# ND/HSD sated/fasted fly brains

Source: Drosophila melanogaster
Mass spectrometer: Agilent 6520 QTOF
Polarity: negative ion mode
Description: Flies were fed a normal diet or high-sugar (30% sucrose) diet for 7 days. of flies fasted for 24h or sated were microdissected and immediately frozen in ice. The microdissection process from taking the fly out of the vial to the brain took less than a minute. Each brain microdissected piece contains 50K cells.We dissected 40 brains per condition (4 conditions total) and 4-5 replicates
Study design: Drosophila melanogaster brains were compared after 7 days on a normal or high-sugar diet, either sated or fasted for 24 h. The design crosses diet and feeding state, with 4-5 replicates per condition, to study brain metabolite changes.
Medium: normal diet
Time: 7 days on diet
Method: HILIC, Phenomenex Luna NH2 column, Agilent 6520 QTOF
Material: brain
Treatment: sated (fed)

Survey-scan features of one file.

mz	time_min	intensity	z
236.904	19.81	1.2e3	-
216.929	19.83	1.8e3	-
369.005	19.83	1.5e3	-
300.950	19.83	1.3e3	-
353.027	19.83	1.2e3	-
256.896	19.83	9.5e2	-
96.970	19.83	9.1e2	-
143.110	19.83	7.2e2	-
202.976	19.84	2.5e3	1
284.979	19.84	2.4e3	-
143.014	19.84	7.8e2	-
156.943	19.86	1.1e3	-
196.931	19.86	7.8e2	-
187.002	19.88	2.6e3	-
145.100	19.89	8.7e2	-
968.000	19.94	7.5e2	-
138.941	19.98	7.8e2	-
278.918	19.98	7.6e2	-
214.932	19.98	7.3e2	-
291.082	19.99	2.4e3	-
115.004	19.99	1.3e3	-
148.991	19.99	9.0e2	-
175.948	19.99	8.4e2	-
214.939	19.99	8.4e2	-
334.868	20.01	8.2e2	-
218.011	20.04	1.1e3	-
218.015	20.06	1.3e3	-
212.913	20.06	1.2e3	-
272.872	20.08	2.2e3	-
350.848	20.08	1.6e3	-
78.045	20.08	1.0e3	-
138.939	20.08	1.0e3	-
390.861	20.08	9.6e2	-
372.857	20.08	9.0e2	-
257.923	20.08	8.5e2	-
145.098	20.09	1.6e3	-
248.973	20.09	1.2e3	-
290.880	20.09	8.9e2	-
150.937	20.11	1.2e3	-
152.931	20.11	8.9e2	-
